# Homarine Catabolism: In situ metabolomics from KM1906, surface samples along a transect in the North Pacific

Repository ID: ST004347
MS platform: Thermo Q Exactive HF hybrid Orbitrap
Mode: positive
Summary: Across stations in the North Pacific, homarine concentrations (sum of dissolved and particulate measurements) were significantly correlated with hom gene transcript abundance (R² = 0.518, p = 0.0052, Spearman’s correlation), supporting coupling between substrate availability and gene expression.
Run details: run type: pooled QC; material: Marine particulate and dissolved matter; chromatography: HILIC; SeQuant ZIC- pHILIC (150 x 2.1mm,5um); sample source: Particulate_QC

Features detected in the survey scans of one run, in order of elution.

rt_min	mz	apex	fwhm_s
7.48	91.030	1.5e5	8
7.48	248.170	1.4e5	11
7.50	98.097	1.6e5	8
7.50	312.041	1.4e5	10
7.50	140.068	1.4e5	5
7.50	172.097	1.3e5	31
7.50	98.091	1.2e5	20
7.50	93.138	1.2e5	16
7.51	202.211	2.0e5	13
7.51	492.324	1.3e5	22
7.51	62.073	1.2e5	16
7.51	74.061	1.0e5	10
7.51	118.120	9.9e4	8
7.53	178.986	6.3e4	9
7.54	205.127	2.1e5	15
7.54	69.045	7.9e4	19
7.54	215.088	7.5e4	7
7.54	162.076	7.3e4	9
7.56	227.282	1.7e5	17
7.56	141.114	1.6e5	105
7.57	60.065	1.7e5	60
7.57	191.090	1.7e5	24
7.57	241.179	1.1e5	9
7.59	355.935	9.3e4	7
7.61	118.420	2.0e5	5
7.61	193.002	6.6e4	16
7.62	290.086	1.8e5	11
7.62	269.107	1.5e5	14
7.62	274.274	9.8e4	91
7.62	216.096	4.3e4	13
7.64	135.030	9.8e4	14
7.64	227.285	9.6e4	6
7.64	244.095	9.0e4	15
7.64	196.108	8.3e4	8
7.64	212.074	7.3e4	5
7.64	73.077	6.9e4	8
7.64	207.018	6.6e4	40
7.64	198.149	6.1e4	7
7.65	153.054	1.2e5	12
7.65	230.140	9.9e4	48
7.65	358.202	6.4e4	24
7.65	84.045	6.3e4	10
7.65	73.065	4.4e4	19
7.66	372.152	8.0e4	8
7.66	399.109	7.9e4	9
7.66	136.062	7.6e4	40
7.66	85.077	7.3e4	74
7.66	115.095	6.0e4	43
7.66	105.044	5.2e4	5
7.66	110.035	5.1e4	13
7.66	315.301	4.4e4	13
7.68	340.268	6.9e4	10
7.68	230.248	6.6e4	42
7.68	511.749	5.3e4	6
7.68	89.080	3.5e4	8
7.68	330.141	3.4e4	6
7.68	342.177	3.0e4	13
7.68	256.166	3.0e4	15
7.70	163.075	1.2e5	132
7.70	329.280	6.3e4	29
7.70	318.939	4.8e4	12
7.70	151.097	3.6e4	8
7.70	285.201	3.4e4	16
7.71	198.076	1.7e5	17
7.71	208.116	1.5e5	22
7.71	138.043	9.6e4	16
7.71	193.021	5.5e4	14
7.71	513.748	5.1e4	25
7.71	234.185	4.9e4	24
7.71	230.096	3.7e4	11
7.71	156.991	3.6e4	14
7.71	140.107	3.6e4	16
7.71	294.207	3.2e4	41
7.73	176.092	9.6e4	24
7.73	178.072	6.5e4	15
7.73	178.986	5.0e4	35
7.73	144.066	4.8e4	13
7.73	357.188	4.3e4	9
7.73	170.027	2.8e4	28
7.73	126.092	2.5e4	10
7.74	102.128	1.1e5	33
7.74	209.154	3.8e4	36
7.74	112.087	3.5e4	32
7.74	199.127	3.2e4	29
7.74	211.097	2.4e4	7
7.76	219.048	2.8e4	43
7.76	199.058	2.5e4	8
7.76	182.085	2.5e4	7
7.77	288.290	3.3e4	40
7.77	81.071	2.7e4	8
7.79	138.137	1.4e5	19
7.79	240.142	8.9e4	80
7.79	98.091	7.3e4	5
7.79	366.373	3.2e4	38
7.79	373.062	3.2e4	14
7.79	105.070	2.3e4	16
7.80	93.138	1.7e5	14
7.80	212.128	4.6e4	15
7.80	292.073	3.8e4	8
7.80	356.280	2.9e4	7
7.80	88.051	2.7e4	41
7.80	231.134	2.7e4	8
7.82	317.135	1.8e5	18
7.82	187.037	4.3e4	12
7.82	112.095	3.6e4	17
7.82	663.454	3.4e4	6
7.82	401.250	2.8e4	7
7.82	145.097	2.3e4	26
7.83	222.134	6.9e4	21
7.83	228.232	3.9e4	42
7.85	161.100	7.2e4	16
7.85	242.106	4.6e4	15
7.85	142.080	4.5e4	5
7.85	128.071	4.4e4	51
7.85	245.121	3.6e4	18
7.85	121.040	3.1e4	13
7.87	105.045	4.4e4	10
7.87	146.081	4.2e4	20
7.87	106.053	3.9e4	27
7.87	169.122	2.7e4	17
7.87	147.081	2.5e4	8
7.88	152.071	1.5e5	16
7.88	142.080	5.5e4	8
7.88	92.132	4.2e4	15
7.88	93.045	3.0e4	32
7.88	191.164	2.9e4	33
7.88	96.056	2.5e4	14
7.90	313.176	2.7e4	27
7.90	608.701	2.3e4	11
7.91	212.074	7.1e4	33
7.91	282.279	3.0e4	5
7.91	153.091	2.5e4	5
7.91	124.112	2.4e4	9
7.91	99.092	2.3e4	7
7.93	312.888	9.4e4	29
7.93	218.139	7.9e4	16
7.93	230.175	3.4e4	33
7.93	314.886	3.4e4	34
7.93	115.076	2.7e4	15
7.93	120.056	2.6e4	9
7.94	607.743	8.7e4	27
7.94	98.097	7.0e4	64
7.94	601.749	3.7e4	31
7.94	189.123	3.7e4	21
7.94	315.846	3.5e4	41
7.94	258.109	3.4e4	15
7.94	125.096	2.9e4	16
7.94	200.128	2.8e4	18
7.94	157.170	2.7e4	19
7.94	211.169	2.6e4	20
7.94	199.064	2.6e4	14
7.94	213.094	2.6e4	6
7.94	708.513	2.4e4	10
7.94	128.107	2.3e4	17
7.96	184.133	3.6e4	24
7.96	217.118	3.0e4	31
7.96	141.984	2.6e4	6
7.96	109.076	2.4e4	20
7.96	101.108	2.4e4	14
7.97	174.124	4.6e4	18
7.97	260.113	3.6e4	26
7.97	108.081	3.0e4	15
7.97	138.141	2.8e4	11
7.97	238.129	2.7e4	12
7.97	147.080	2.5e4	5
7.99	172.133	4.3e4	38
7.99	246.083	3.5e4	6
7.99	609.740	3.5e4	24
7.99	155.107	2.7e4	21
8.00	114.987	1.9e5	31
8.00	241.155	1.2e5	86
8.00	142.080	1.1e5	4
8.00	98.091	9.8e4	26
8.00	310.890	9.8e4	30
8.00	139.052	8.0e4	12
8.00	84.045	6.8e4	39
8.00	208.170	3.2e4	39
8.00	193.134	2.9e4	35
8.00	447.347	2.8e4	14
8.00	138.477	2.5e4	8
8.00	148.112	2.3e4	24
8.02	116.985	2.1e5	28
8.02	205.090	1.2e5	16
8.02	506.794	1.1e5	30
8.02	508.792	1.1e5	33
8.02	603.747	7.9e4	33
8.02	510.790	6.0e4	25
8.02	310.140	4.1e4	36
8.02	110.072	3.5e4	32
8.02	167.107	3.5e4	36
8.02	149.117	3.3e4	33
8.02	110.060	3.2e4	32
8.02	319.140	2.7e4	12
8.02	131.163	2.4e4	7
8.03	605.745	9.7e4	40
8.03	140.038	6.7e4	18
8.03	504.796	6.1e4	27
8.03	182.165	5.3e4	32
8.03	308.892	4.1e4	32
8.03	409.841	3.8e4	28
